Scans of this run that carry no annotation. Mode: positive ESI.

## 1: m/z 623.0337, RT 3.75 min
MZ	INTENSITY
393.9689	22
413.9767	16
415.9722	14
455.9875	20
475.9944	23
477.9907	41
540.0056	98
541.0108	13
558.0162	33
623.0309	100

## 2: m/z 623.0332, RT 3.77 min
MZ	INTENSITY
393.9704	23
413.9779	13
415.9741	15
455.9874	18
475.9930	21
477.9891	36
540.0070	100
541.0127	11
558.0163	37
623.0338	98

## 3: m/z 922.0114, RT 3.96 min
MZ	INTENSITY
213.1229	7
241.1825	6
272.1695	7
462.2763	5
480.2610	5
560.2139	6
560.2675	12
561.2567	5
770.3969	6
922.0173	100

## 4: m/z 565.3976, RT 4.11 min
MZ	INTENSITY
116.0648	5
159.1194	6
175.1220	8
235.1180	9
337.2502	6
494.3476	5
547.3649	6
548.4107	5
563.3478	5
565.3923	100

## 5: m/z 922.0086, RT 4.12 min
MZ	INTENSITY
109.0573	4
244.1522	5
428.1976	4
478.2490	4
509.1582	4
554.2604	6
585.1653	5
789.9917	4
903.3680	4
922.0027	100

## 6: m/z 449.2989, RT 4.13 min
MZ	INTENSITY
110.0699	11
136.0531	8
136.0671	6
152.0578	11
292.2270	12
333.2087	8
403.3002	12
406.3129	7
447.2542	6
449.2972	100

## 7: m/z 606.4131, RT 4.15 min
MZ	INTENSITY
120.0792	100
121.0822	19
129.1021	76
130.0852	27
147.1125	55
283.2011	17
294.1887	15
323.2232	14
448.2805	20
488.3058	16

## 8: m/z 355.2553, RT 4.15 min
MZ	INTENSITY
139.1107	25
181.1165	21
193.1102	22
193.1284	22
211.1241	39
223.1328	24
293.2082	100
294.2423	18
311.2153	19
335.2710	42

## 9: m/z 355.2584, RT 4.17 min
MZ	INTENSITY
139.1118	34
151.1116	18
165.1229	24
177.1304	17
211.1326	25
223.1331	20
275.1983	20
293.2089	100
311.2194	25
335.2674	34

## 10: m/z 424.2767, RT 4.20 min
MZ	INTENSITY
114.0649	88
139.1134	33
151.1111	21
181.1273	17
193.1198	17
211.1333	29
275.2037	21
293.2078	100
311.2112	17
424.2734	41

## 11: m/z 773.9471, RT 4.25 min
MZ	INTENSITY
337.2516	16
338.2556	5
462.2660	100
463.2699	29
464.2663	8
480.2766	42
481.2814	13
498.2867	25
499.2895	9
516.2999	10

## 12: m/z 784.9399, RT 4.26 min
MZ	INTENSITY
337.2498	15
462.2665	91
463.2712	27
480.2773	33
481.2821	10
498.2885	20
520.2715	21
538.2803	100
539.2835	29
540.2802	9

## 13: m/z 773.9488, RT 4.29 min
MZ	INTENSITY
337.2513	17
338.2538	4
462.2655	100
463.2696	31
464.2668	9
480.2763	41
481.2804	14
498.2862	27
499.2904	8
516.2996	10

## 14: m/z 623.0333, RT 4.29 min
MZ	INTENSITY
393.9698	22
413.9760	15
415.9746	13
455.9867	18
475.9958	20
477.9900	36
540.0054	97
541.0090	13
558.0173	29
623.0325	100

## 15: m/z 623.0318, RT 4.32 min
MZ	INTENSITY
393.9706	20
413.9746	13
415.9692	13
455.9867	18
475.9937	23
477.9896	36
540.0051	96
541.0090	13
558.0149	37
623.0320	100

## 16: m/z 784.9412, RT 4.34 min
MZ	INTENSITY
184.0700	29
393.2177	29
462.2743	100
463.2768	20
480.2819	33
502.2672	16
516.2936	14
520.2693	26
538.2797	62
539.2810	35

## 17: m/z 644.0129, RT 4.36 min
MZ	INTENSITY
157.1388	8
166.0874	9
180.1733	12
227.1827	8
285.1109	10
293.2165	9
554.1724	14
554.2425	100
555.2545	26
572.2416	11

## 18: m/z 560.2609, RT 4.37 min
MZ	INTENSITY
142.9373	11
150.0050	3
156.0794	3
175.1104	3
417.3124	6
524.2302	3
555.2441	2
558.2249	3
558.3270	3
560.2612	100

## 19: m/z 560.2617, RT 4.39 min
MZ	INTENSITY
116.0738	7
142.9381	5
177.1276	7
229.1311	6
332.2203	6
417.2973	6
418.3159	5
524.2411	6
558.2501	8
560.2631	100

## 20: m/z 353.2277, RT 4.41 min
MZ	INTENSITY
131.0877	4
135.1074	4
143.0823	4
145.1008	7
147.1171	8
159.1203	9
161.1344	5
173.1327	5
187.1522	4
353.2279	100

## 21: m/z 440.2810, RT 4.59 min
MZ	INTENSITY
103.0570	31
105.0702	13
107.0494	31
131.0498	41
199.1133	13
274.2233	24
292.2260	100
293.2339	28
422.2546	12
423.2780	10

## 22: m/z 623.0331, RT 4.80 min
MZ	INTENSITY
331.9542	11
393.9688	22
413.9763	12
415.9728	14
455.9858	21
475.9933	21
477.9894	35
540.0063	100
558.0145	35
623.0306	92

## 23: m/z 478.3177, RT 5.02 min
MZ	INTENSITY
105.0670	10
120.0803	92
121.0839	14
147.1164	8
149.0573	7
149.1301	10
159.1075	8
166.0870	100
247.0831	7
314.2131	14

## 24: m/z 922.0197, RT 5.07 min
MZ	INTENSITY
166.0959	7
184.0699	6
367.2466	5
402.2379	5
414.2795	7
464.2012	5
544.2721	6
677.9818	5
875.3824	5
922.0155	100

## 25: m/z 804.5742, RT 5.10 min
MZ	INTENSITY
135.1231	4
184.0713	14
189.0198	4
301.1391	15
413.1686	4
413.2667	100
414.2787	46
415.2716	12
432.3080	4
476.3528	4

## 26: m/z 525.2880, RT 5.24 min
MZ	INTENSITY
104.1066	18
125.0022	8
140.0709	9
148.0033	17
172.0719	9
184.0694	37
409.3005	32
427.3159	100
428.3243	21
486.2645	10

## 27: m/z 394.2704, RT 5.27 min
MZ	INTENSITY
149.0223	57
150.0269	27
250.1584	9
264.1732	14
265.1776	9
319.3052	18
346.3278	8
376.2817	8
392.3241	12
394.2725	100

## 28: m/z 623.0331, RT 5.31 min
MZ	INTENSITY
308.2213	15
393.9697	26
413.9789	15
415.9702	13
455.9858	20
475.9927	23
477.9911	38
540.0062	100
558.0187	31
623.0324	96

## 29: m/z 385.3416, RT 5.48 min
MZ	INTENSITY
129.0998	50
130.0462	6
130.0666	20
130.0873	100
130.1137	6
145.1041	6
147.1137	45
148.1115	6
327.0710	6
385.3427	41

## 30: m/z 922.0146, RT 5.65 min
MZ	INTENSITY
120.0873	8
134.9983	6
154.1719	6
184.0728	22
222.1470	7
301.1399	9
306.9634	6
437.2636	7
677.9803	7
922.0146	100

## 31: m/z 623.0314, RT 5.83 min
MZ	INTENSITY
331.9542	15
393.9673	21
413.9784	17
415.9733	14
455.9859	22
475.9946	21
477.9901	41
540.0073	100
558.0164	30
623.0328	77

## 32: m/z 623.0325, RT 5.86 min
MZ	INTENSITY
331.9560	12
393.9714	22
413.9775	15
415.9731	11
455.9858	15
475.9924	25
477.9875	30
540.0077	100
558.0161	36
623.0324	97

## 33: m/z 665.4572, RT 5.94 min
MZ	INTENSITY
120.0815	7
184.0721	54
317.2078	5
335.2212	19
336.2270	8
341.2026	5
353.2274	69
354.2264	9
622.0328	7
665.4602	100

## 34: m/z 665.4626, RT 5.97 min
MZ	INTENSITY
184.0727	100
185.0691	8
335.2087	29
353.2311	55
354.2395	13
413.2562	8
462.2685	7
621.9964	10
647.4650	11
665.4599	98

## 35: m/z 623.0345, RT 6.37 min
MZ	INTENSITY
331.9497	17
393.9694	26
413.9743	16
415.9692	20
455.9857	22
475.9938	24
477.9884	40
540.0059	100
558.0144	38
623.0320	99

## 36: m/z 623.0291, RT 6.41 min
MZ	INTENSITY
184.0725	20
331.9503	14
393.9686	22
413.9799	20
455.9900	22
475.9929	20
477.9897	33
540.0046	100
558.0165	37
623.0316	96

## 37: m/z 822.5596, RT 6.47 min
MZ	INTENSITY
142.9398	6
146.9838	8
184.0716	100
639.4919	24
640.4980	17
641.4615	8
641.5230	12
763.4935	23
764.4923	13
765.5107	10

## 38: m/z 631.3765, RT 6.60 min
MZ	INTENSITY
147.1189	4
152.0753	5
181.0048	4
184.0761	30
199.0253	20
455.3453	100
456.2532	5
456.3098	11
456.3553	45
457.3426	6

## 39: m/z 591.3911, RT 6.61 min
MZ	INTENSITY
151.0748	100
152.0746	13
175.0746	42
176.0762	7
177.0816	7
184.0715	41
191.1081	27
205.1243	15
216.0770	8
217.0853	22

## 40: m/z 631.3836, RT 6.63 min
MZ	INTENSITY
110.0221	7
184.0746	100
199.0240	11
226.9534	7
452.1999	7
455.2312	7
455.2873	12
455.3387	43
456.3490	12
478.3418	7

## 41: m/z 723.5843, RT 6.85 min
MZ	INTENSITY
121.1010	7
129.0928	8
147.1129	12
184.0723	100
185.0784	9
301.1402	6
301.2059	10
423.3189	22
666.4916	7
705.5773	7

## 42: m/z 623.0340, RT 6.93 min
MZ	INTENSITY
184.0736	30
393.9710	35
413.9727	21
415.9735	16
455.9899	24
475.9931	27
477.9831	49
540.0048	100
558.0139	31
623.0296	85

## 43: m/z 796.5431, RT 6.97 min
MZ	INTENSITY
146.9787	9
184.0731	100
613.4807	7
615.4932	24
616.4930	8
737.4816	4
739.4124	3
739.4863	20
740.4933	7

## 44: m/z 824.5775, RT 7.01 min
MZ	INTENSITY
146.9819	18
184.0726	100
639.4952	37
640.4996	27
641.5127	54
642.5133	24
643.5262	27
763.4926	22
765.5161	25
767.5158	20

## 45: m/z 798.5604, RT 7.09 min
MZ	INTENSITY
146.9807	4
184.0725	100
185.0752	3
615.4924	15
616.4937	6
739.4874	11
740.4911	5
798.5590	5

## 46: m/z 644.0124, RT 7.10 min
MZ	INTENSITY
124.9873	7
184.0744	100
185.0760	9
293.1703	8
293.2133	10
299.1126	7
330.1923	10
331.1915	10
353.2333	11
627.4183	10

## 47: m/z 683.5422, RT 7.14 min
MZ	INTENSITY
184.0736	42
185.0775	4
353.1666	4
353.2636	100
354.2677	18
355.2588	3

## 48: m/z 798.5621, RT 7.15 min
MZ	INTENSITY
146.9819	4
184.0725	100
185.0775	4
613.4820	3
615.4943	14
616.4969	5
739.4868	10
740.4910	3
798.5649	4

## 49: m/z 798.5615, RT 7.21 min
MZ	INTENSITY
146.9813	8
184.0726	100
613.4764	4
615.4964	23
616.5022	9
739.4852	16
740.4940	7
798.5612	7

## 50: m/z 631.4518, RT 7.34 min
MZ	INTENSITY
184.0731	100
195.1036	12
226.9460	9
317.1974	10
335.2152	33
353.2292	52
354.2270	10
613.4355	22
629.4509	12
631.4504	33

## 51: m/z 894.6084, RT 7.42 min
MZ	INTENSITY
146.9854	5
184.0718	100
641.5070	8
643.5066	5
711.5499	12
712.5509	5
766.5019	5
835.5332	13
836.5551	8
894.6074	6

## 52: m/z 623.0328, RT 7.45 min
MZ	INTENSITY
184.0732	26
393.9688	28
415.9662	16
455.9849	20
475.9953	18
477.9880	35
540.0099	94
541.0090	14
558.0178	38
623.0320	100

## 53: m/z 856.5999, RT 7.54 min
MZ	INTENSITY
184.0734	100
301.2057	31
671.5206	11
673.5363	82
674.5406	24
675.5264	13
797.4841	22
797.5346	59
798.5161	25
856.5969	25

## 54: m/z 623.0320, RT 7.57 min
MZ	INTENSITY
184.0730	25
393.9681	21
415.9705	20
455.9881	22
475.9880	20
477.9898	40
540.0083	100
540.9965	17
558.0153	33
623.0314	89

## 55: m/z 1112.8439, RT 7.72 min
MZ	INTENSITY
146.9823	16
184.0737	14
549.4769	5
571.4694	14
572.4677	4
695.4625	30
696.4688	13
754.5345	100
755.5398	49
756.5422	11

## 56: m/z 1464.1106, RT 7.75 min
MZ	INTENSITY
184.0724	88
185.0756	5
732.5538	100
733.5560	43
734.5663	8
746.5807	5
754.5128	7
755.5397	3
824.5901	4
1464.1116	41

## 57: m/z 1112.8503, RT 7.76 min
MZ	INTENSITY
146.9807	17
184.0719	26
549.4924	4
571.4700	16
695.4634	29
696.4678	12
732.5530	5
754.5364	100
755.5381	47
756.5504	11

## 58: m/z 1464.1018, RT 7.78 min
MZ	INTENSITY
184.0728	75
185.0765	7
732.5530	100
733.4355	4
733.5580	45
734.5648	10
746.5714	4
754.5212	10
755.5355	7
1464.1102	45

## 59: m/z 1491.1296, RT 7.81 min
MZ	INTENSITY
184.0729	100
185.0747	8
732.5552	62
733.5601	23
754.5354	30
755.5378	12
758.5678	55
759.5760	24
760.5814	10
1491.1299	44

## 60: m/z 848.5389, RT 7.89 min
MZ	INTENSITY
146.9822	81
184.0739	81
575.4955	18
597.4754	28
598.4858	16
721.4847	34
722.4786	11
780.5535	100
781.5549	46
782.5474	13

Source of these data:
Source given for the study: animalia
Mass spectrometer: maXis
Preparation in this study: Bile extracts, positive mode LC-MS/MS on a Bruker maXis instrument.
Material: bile
Method: positive mode LC-MS/MS, maXis
Data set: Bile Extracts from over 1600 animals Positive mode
